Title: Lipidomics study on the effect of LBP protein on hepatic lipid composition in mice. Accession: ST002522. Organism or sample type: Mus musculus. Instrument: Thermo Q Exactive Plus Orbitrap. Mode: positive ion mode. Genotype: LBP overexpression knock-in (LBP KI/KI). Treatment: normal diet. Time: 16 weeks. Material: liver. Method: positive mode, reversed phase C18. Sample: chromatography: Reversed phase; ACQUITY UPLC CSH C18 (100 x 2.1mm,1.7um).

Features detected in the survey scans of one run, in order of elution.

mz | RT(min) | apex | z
931.778 | 5.32 | 1.7e5 | -
873.733 | 5.32 | 1.6e5 | -
522.206 | 5.32 | 1.6e5 | -
658.515 | 5.32 | 1.5e5 | -
916.802 | 5.32 | 1.5e5 | -
424.365 | 5.32 | 1.5e5 | -
452.397 | 5.32 | 1.4e5 | -
302.307 | 5.32 | 1.4e5 | -
337.275 | 5.32 | 1.4e5 | -
292.228 | 5.32 | 1.4e5 | -
295.958 | 5.32 | 1.4e5 | -
388.256 | 5.32 | 1.3e5 | -
329.006 | 5.34 | 2.2e5 | -
502.413 | 5.34 | 2.1e5 | -
327.009 | 5.34 | 2.1e5 | -
285.243 | 5.34 | 2.0e5 | -
241.217 | 5.34 | 1.9e5 | -
687.205 | 5.34 | 1.9e5 | -
237.186 | 5.34 | 1.7e5 | -
270.215 | 5.34 | 1.7e5 | -
829.727 | 5.34 | 1.7e5 | -
205.123 | 5.34 | 1.6e5 | -
860.670 | 5.36 | 1.3e5 | -
306.896 | 5.36 | 7.9e4 | -
906.846 | 5.41 | 2.3e5 | 1
932.865 | 5.41 | 1.0e5 | -
884.776 | 5.41 | 9.1e4 | 1
858.764 | 5.41 | 7.1e4 | -
473.320 | 5.45 | 9.7e4 | -
574.441 | 5.45 | 8.2e4 | -
326.343 | 5.48 | 5.5e5 | 1
772.619 | 5.55 | 1.3e5 | -
491.460 | 5.55 | 1.1e5 | 1
531.452 | 5.55 | 7.9e4 | -
728.592 | 5.61 | 1.1e5 | 1
874.790 | 5.73 | 1.5e6 | -
902.821 | 5.73 | 9.3e5 | 1
904.836 | 5.73 | 8.2e5 | 1
848.774 | 5.73 | 5.5e5 | 1
900.805 | 5.73 | 4.6e5 | 1
872.775 | 5.73 | 3.6e5 | 1
852.804 | 5.73 | 3.0e5 | -
758.573 | 5.73 | 2.7e5 | -
760.588 | 5.73 | 2.5e5 | -
846.759 | 5.73 | 2.1e5 | -
851.792 | 5.73 | 2.1e5 | -
898.790 | 5.73 | 2.1e5 | -
905.762 | 5.73 | 2.0e5 | -
854.734 | 5.73 | 1.7e5 | -
786.604 | 5.73 | 1.5e5 | -
878.735 | 5.73 | 1.3e5 | -
684.566 | 5.73 | 1.2e5 | 1
326.343 | 5.75 | 3.8e5 | 1
495.491 | 5.77 | 1.4e5 | -
431.181 | 5.77 | 8.2e4 | -
640.539 | 5.82 | 1.1e5 | -
702.218 | 5.89 | 5.3e5 | 1
729.229 | 5.89 | 1.3e5 | -
580.437 | 5.89 | 9.9e4 | -
876.805 | 5.91 | 1.7e6 | 1
902.821 | 5.91 | 7.4e5 | 1
904.836 | 5.91 | 6.5e5 | 1
879.745 | 5.91 | 6.5e5 | -
848.774 | 5.91 | 4.0e5 | 1
850.789 | 5.91 | 3.3e5 | 1
852.804 | 5.91 | 2.3e5 | 1
907.776 | 5.91 | 2.3e5 | 1
877.734 | 5.91 | 1.8e5 | 1
905.763 | 5.91 | 1.5e5 | -
846.759 | 5.91 | 1.4e5 | 1
928.835 | 5.91 | 1.2e5 | -
923.749 | 5.91 | 8.5e4 | -
647.453 | 5.91 | 7.4e4 | -
921.735 | 5.91 | 7.1e4 | -
874.790 | 5.93 | 1.1e6 | 1
884.548 | 5.93 | 5.5e5 | 1
882.764 | 5.93 | 4.9e5 | -
900.805 | 5.93 | 3.6e5 | 1
872.774 | 5.93 | 2.6e5 | 1
853.730 | 5.93 | 2.5e5 | 1
385.275 | 5.93 | 2.5e5 | 1
790.563 | 5.93 | 2.0e5 | -
930.852 | 5.93 | 1.8e5 | 1
898.790 | 5.93 | 1.7e5 | 1
880.832 | 5.93 | 1.7e5 | 1
896.723 | 5.93 | 1.5e5 | -
889.503 | 5.93 | 1.4e5 | 1
824.775 | 5.93 | 1.2e5 | -
932.866 | 5.93 | 1.0e5 | -
903.748 | 5.93 | 9.9e4 | 1
380.216 | 5.93 | 9.3e4 | -
924.805 | 5.93 | 9.0e4 | -
774.569 | 5.93 | 8.8e4 | -
596.513 | 5.93 | 8.6e4 | -
927.824 | 5.93 | 7.5e4 | -
867.522 | 5.93 | 6.6e4 | -
352.359 | 5.96 | 1.3e5 | -
261.132 | 5.96 | 6.8e4 | -
791.566 | 6.05 | 9.7e4 | -
312.327 | 6.07 | 2.9e5 | 1
340.322 | 6.07 | 8.8e4 | -
325.202 | 6.07 | 7.2e4 | -
624.450 | 6.09 | 4.6e5 | 1
629.406 | 6.09 | 1.4e5 | -
558.272 | 6.09 | 8.6e4 | -
362.867 | 6.09 | 8.3e4 | -
675.680 | 6.12 | 1.2e6 | 1
360.325 | 6.12 | 1.0e6 | 1
441.300 | 6.12 | 2.8e5 | -
321.316 | 6.12 | 2.3e5 | -
371.317 | 6.12 | 2.3e5 | -
422.296 | 6.12 | 1.5e5 | -
376.299 | 6.12 | 1.2e5 | -
697.662 | 6.12 | 1.1e5 | -
490.284 | 6.12 | 8.7e4 | -
814.563 | 6.12 | 7.5e4 | -
393.300 | 6.14 | 1.5e5 | 1
860.547 | 6.18 | 7.5e4 | -
464.376 | 6.25 | 1.8e5 | 1
478.391 | 6.25 | 1.1e5 | -
683.526 | 6.25 | 9.1e4 | -
698.537 | 6.25 | 7.2e4 | -
934.645 | 6.28 | 2.5e5 | -
955.574 | 6.28 | 2.4e5 | 1
939.600 | 6.28 | 1.8e5 | 1
656.513 | 6.28 | 1.5e5 | 1
416.375 | 6.28 | 9.5e4 | -
661.469 | 6.30 | 3.0e5 | 1
677.442 | 6.32 | 7.0e4 | -
596.226 | 6.34 | 9.5e4 | -
836.548 | 6.37 | 2.2e5 | 1
841.504 | 6.37 | 8.5e4 | -
337.275 | 6.39 | 1.1e5 | -
758.573 | 6.44 | 1.3e6 | 1
760.588 | 6.44 | 1.1e6 | 1
782.573 | 6.44 | 7.7e5 | 1
786.604 | 6.44 | 6.9e5 | 1
806.573 | 6.44 | 4.9e5 | 1
810.605 | 6.44 | 4.5e5 | 1
784.589 | 6.44 | 4.4e5 | 1
496.342 | 6.44 | 2.7e5 | -
808.587 | 6.44 | 2.4e5 | 1
734.573 | 6.44 | 1.5e5 | -
524.374 | 6.44 | 1.3e5 | -
834.605 | 6.44 | 1.1e5 | -
869.703 | 6.44 | 9.6e4 | -
756.558 | 6.44 | 8.6e4 | -
814.564 | 6.44 | 7.5e4 | -
732.556 | 6.44 | 6.6e4 | -
288.923 | 6.46 | 7.0e5 | -
897.733 | 6.46 | 3.6e5 | 1
895.718 | 6.46 | 2.6e5 | 1
932.865 | 6.46 | 9.7e4 | -
893.703 | 6.46 | 8.5e4 | -
822.568 | 6.46 | 7.1e4 | -
923.748 | 6.46 | 6.9e4 | 1
872.774 | 6.48 | 1.7e6 | 1
900.805 | 6.48 | 1.5e6 | 1
850.789 | 6.48 | 1.3e6 | 1
898.790 | 6.48 | 9.2e5 | 1
846.758 | 6.48 | 7.2e5 | 1
922.790 | 6.48 | 4.4e5 | 1
924.803 | 6.48 | 4.3e5 | 1
896.773 | 6.48 | 3.7e5 | 1
824.774 | 6.48 | 3.5e5 | 1
926.820 | 6.48 | 3.2e5 | 1
870.758 | 6.48 | 2.6e5 | 1
928.835 | 6.48 | 2.4e5 | 1
880.834 | 6.48 | 2.2e5 | 1
890.781 | 6.48 | 2.1e5 | 1
822.758 | 6.48 | 1.8e5 | -
920.774 | 6.48 | 1.5e5 | -
844.743 | 6.48 | 1.3e5 | -
820.742 | 6.48 | 1.2e5 | 1
577.522 | 6.48 | 1.2e5 | -
862.790 | 6.48 | 1.2e5 | -
888.767 | 6.48 | 1.2e5 | -
892.796 | 6.48 | 1.2e5 | -
294.880 | 6.48 | 1.1e5 | -
950.820 | 6.48 | 8.8e4 | -
606.480 | 6.50 | 1.5e5 | -
366.867 | 6.50 | 1.1e5 | -
272.945 | 6.53 | 7.6e4 | -
340.359 | 6.55 | 3.4e5 | 1
952.835 | 6.57 | 6.5e4 | -
930.852 | 6.60 | 2.2e5 | 1
356.911 | 6.60 | 1.8e5 | -
301.544 | 6.60 | 1.1e5 | -
758.573 | 6.62 | 6.4e5 | 1
782.573 | 6.62 | 4.0e5 | -
806.573 | 6.62 | 2.2e5 | -
410.474 | 6.62 | 9.0e4 | -
547.523 | 6.69 | 2.2e5 | 1
587.516 | 6.69 | 1.4e5 | -
856.517 | 6.69 | 7.9e4 | -
434.854 | 6.73 | 7.6e4 | -
900.805 | 6.76 | 5.8e5 | 1
850.789 | 6.76 | 4.6e5 | 1
880.835 | 6.76 | 1.2e5 | -
874.790 | 6.78 | 1.7e6 | 1
902.821 | 6.78 | 9.4e5 | 1
904.835 | 6.78 | 6.0e5 | 1
848.774 | 6.78 | 5.8e5 | 1
872.775 | 6.78 | 5.0e5 | 1
898.790 | 6.78 | 2.7e5 | 1
852.804 | 6.78 | 2.6e5 | -
897.734 | 6.78 | 2.1e5 | 1
846.759 | 6.78 | 1.8e5 | 1
930.852 | 6.78 | 1.6e5 | -
926.820 | 6.78 | 1.4e5 | -
251.238 | 6.78 | 6.6e4 | -
852.558 | 6.82 | 1.4e5 | 1
792.580 | 6.82 | 8.5e4 | -
879.504 | 6.82 | 7.0e4 | -
874.548 | 6.85 | 1.4e5 | 1
778.542 | 6.87 | 8.5e4 | 1
855.562 | 6.92 | 9.4e4 | -
774.568 | 6.92 | 9.2e4 | 1
874.790 | 6.94 | 1.5e6 | 1
902.821 | 6.94 | 8.3e5 | 1
904.835 | 6.94 | 5.5e5 | 1
848.774 | 6.94 | 4.5e5 | 1
850.789 | 6.94 | 4.3e5 | 1
900.805 | 6.94 | 4.2e5 | 1
872.775 | 6.94 | 3.9e5 | 1
898.790 | 6.94 | 2.4e5 | 1
852.804 | 6.94 | 2.2e5 | -
929.840 | 6.94 | 7.8e4 | -
925.810 | 6.94 | 7.2e4 | -
908.780 | 6.94 | 6.6e4 | -
278.894 | 6.96 | 9.2e4 | -
620.495 | 6.96 | 8.0e4 | -
752.527 | 6.98 | 1.0e5 | 1
832.517 | 6.98 | 8.0e4 | -
573.491 | 6.98 | 7.0e4 | -
850.548 | 7.01 | 1.2e5 | -
833.521 | 7.01 | 8.3e4 | -
855.504 | 7.01 | 7.7e4 | -
776.237 | 7.05 | 7.3e5 | 1
803.248 | 7.05 | 2.5e5 | 1
623.507 | 7.08 | 8.8e4 | -
905.520 | 7.08 | 8.2e4 | -
874.549 | 7.10 | 3.2e5 | 1
897.734 | 7.10 | 2.3e5 | 1
597.492 | 7.10 | 2.0e5 | 1
879.504 | 7.10 | 1.7e5 | 1
900.565 | 7.10 | 1.5e5 | 1
896.723 | 7.10 | 1.1e5 | -
368.390 | 7.10 | 8.1e4 | -
814.564 | 7.10 | 7.9e4 | -
304.896 | 7.12 | 1.9e5 | -
857.522 | 7.12 | 1.1e5 | -
778.542 | 7.14 | 7.3e5 | 1
828.559 | 7.14 | 3.6e5 | 1
818.595 | 7.14 | 1.1e5 | 1
442.303 | 7.14 | 1.0e5 | -
806.558 | 7.17 | 4.7e5 | 1
802.542 | 7.19 | 8.0e4 | 1
216.924 | 7.19 | 6.8e4 | -
419.317 | 7.21 | 1.2e6 | 1
874.790 | 7.24 | 1.7e6 | 1
902.821 | 7.24 | 8.9e5 | 1
904.835 | 7.24 | 6.2e5 | 1
848.774 | 7.24 | 5.6e5 | 1
900.805 | 7.24 | 5.1e5 | 1
850.789 | 7.24 | 4.9e5 | 1
872.774 | 7.24 | 4.6e5 | 1
838.564 | 7.24 | 3.2e5 | 1
898.790 | 7.24 | 2.8e5 | 1
846.759 | 7.24 | 2.1e5 | -
824.774 | 7.24 | 1.6e5 | -
930.852 | 7.24 | 1.5e5 | -
843.519 | 7.24 | 1.1e5 | 1
876.564 | 7.26 | 1.1e5 | -
430.916 | 7.26 | 6.5e4 | -
782.501 | 7.28 | 1.1e5 | 1
878.574 | 7.30 | 3.3e5 | 1
608.469 | 7.30 | 1.4e5 | 1
442.356 | 7.33 | 2.4e5 | 1
227.165 | 7.33 | 7.2e4 | -
830.559 | 7.35 | 2.6e5 | 1
1372.801 | 7.35 | 2.4e5 | 1
854.558 | 7.35 | 1.9e5 | -
1394.783 | 7.35 | 1.5e5 | 1
719.878 | 7.35 | 1.3e5 | -
786.511 | 7.35 | 9.3e4 | 1
728.527 | 7.35 | 8.9e4 | -
1389.828 | 7.35 | 6.9e4 | -
848.774 | 7.37 | 3.6e5 | -
308.296 | 7.37 | 1.0e5 | -
758.574 | 7.37 | 8.9e4 | -
826.540 | 7.40 | 1.8e5 | 1
424.899 | 7.40 | 1.4e5 | -
429.375 | 7.40 | 1.3e5 | -
736.495 | 7.44 | 1.4e5 | -
573.490 | 7.44 | 8.5e4 | -
850.548 | 7.44 | 7.8e4 | -
556.533 | 7.46 | 1.1e5 | -
1169.722 | 7.46 | 9.6e4 | -
778.542 | 7.49 | 1.2e6 | 1
800.523 | 7.49 | 1.2e5 | -
832.572 | 7.51 | 1.6e5 | -
1153.728 | 7.51 | 1.0e5 | -
366.375 | 7.53 | 3.4e5 | -
675.548 | 7.53 | 1.3e5 | -
802.539 | 7.56 | 2.1e5 | 1
712.489 | 7.56 | 1.8e5 | 1
611.368 | 7.56 | 1.7e5 | -
340.359 | 7.56 | 1.4e5 | -
698.473 | 7.56 | 1.3e5 | -
788.549 | 7.56 | 1.0e5 | -
599.507 | 7.56 | 8.4e4 | -
633.350 | 7.56 | 7.4e4 | -
905.519 | 7.58 | 9.4e5 | 1
623.507 | 7.58 | 9.2e5 | 1
883.537 | 7.58 | 5.5e5 | 1
927.501 | 7.58 | 4.3e5 | 1
462.149 | 7.58 | 2.2e5 | 1
830.558 | 7.58 | 2.1e5 | 1
921.486 | 7.58 | 1.4e5 | -
590.484 | 7.58 | 1.3e5 | -
928.594 | 7.58 | 1.2e5 | 1
995.491 | 7.58 | 1.0e5 | -
368.354 | 7.60 | 1.6e5 | -
826.540 | 7.62 | 8.4e5 | 1
876.557 | 7.62 | 2.9e5 | 1
894.528 | 7.62 | 1.6e5 | -
766.542 | 7.62 | 1.4e5 | 1
380.333 | 7.62 | 9.0e4 | -
201.136 | 7.65 | 7.6e4 | -
239.226 | 7.67 | 6.7e4 | -
762.510 | 7.69 | 1.9e5 | -
926.580 | 7.69 | 1.6e5 | 1
790.562 | 7.69 | 1.5e5 | -
337.275 | 7.69 | 1.2e5 | -
795.519 | 7.69 | 8.5e4 | -
649.523 | 7.69 | 7.7e4 | -
701.563 | 7.72 | 3.5e5 | 1
830.499 | 7.74 | 1.1e6 | 1
852.481 | 7.74 | 4.5e5 | 1
846.465 | 7.74 | 1.6e5 | 1
868.446 | 7.74 | 1.5e5 | 1
534.488 | 7.74 | 1.3e5 | -
942.451 | 7.74 | 7.1e4 | -
372.884 | 7.74 | 6.8e4 | -
704.527 | 7.76 | 2.7e5 | 1
874.462 | 7.76 | 1.7e5 | 1
776.583 | 7.79 | 8.4e4 | -
549.490 | 7.81 | 1.7e5 | -
736.495 | 7.81 | 1.4e5 | -
469.331 | 7.81 | 1.3e5 | -
754.542 | 7.83 | 1.6e6 | 1
776.524 | 7.83 | 1.5e5 | -
856.514 | 7.83 | 1.1e5 | -
874.789 | 7.85 | 9.1e5 | -
902.821 | 7.85 | 5.8e5 | -
834.532 | 7.85 | 3.4e5 | -
880.749 | 7.85 | 2.2e5 | -
768.557 | 7.85 | 1.7e5 | -
252.205 | 7.85 | 7.7e4 | -
504.392 | 7.85 | 7.3e4 | -
614.574 | 7.85 | 7.3e4 | -
904.590 | 7.88 | 1.1e6 | 1
853.559 | 7.88 | 1.1e6 | -
438.505 | 7.88 | 9.3e5 | 1
897.486 | 7.88 | 9.1e5 | 1
904.835 | 7.88 | 7.3e5 | 1
881.760 | 7.88 | 6.1e5 | -
903.822 | 7.88 | 5.5e5 | -
965.472 | 7.88 | 4.4e5 | 1
878.815 | 7.88 | 4.3e5 | 1
971.490 | 7.88 | 3.9e5 | 1
913.456 | 7.88 | 3.6e5 | 1
900.804 | 7.88 | 3.3e5 | 1
850.789 | 7.88 | 2.8e5 | 1
960.657 | 7.88 | 2.5e5 | -
868.529 | 7.88 | 2.4e5 | 1
1001.469 | 7.88 | 2.3e5 | 1
1033.460 | 7.88 | 2.0e5 | 1
219.138 | 7.88 | 2.0e5 | -
852.803 | 7.88 | 1.9e5 | -
895.718 | 7.88 | 1.8e5 | -
981.444 | 7.88 | 1.7e5 | -
873.778 | 7.88 | 1.6e5 | -
738.510 | 7.88 | 1.5e5 | -
1045.433 | 7.88 | 1.5e5 | -
930.851 | 7.88 | 1.5e5 | 1
920.543 | 7.88 | 1.4e5 | 1
207.640 | 7.88 | 1.4e5 | -
949.493 | 7.88 | 1.2e5 | -
980.437 | 7.88 | 1.2e5 | -
539.166 | 7.88 | 1.2e5 | -
617.517 | 7.88 | 1.2e5 | -
919.475 | 7.88 | 1.1e5 | -
1023.452 | 7.88 | 1.1e5 | 1
924.804 | 7.88 | 9.6e4 | -
928.835 | 7.88 | 9.6e4 | -
1101.448 | 7.88 | 9.2e4 | -
546.491 | 7.88 | 9.0e4 | -
236.169 | 7.88 | 8.3e4 | -
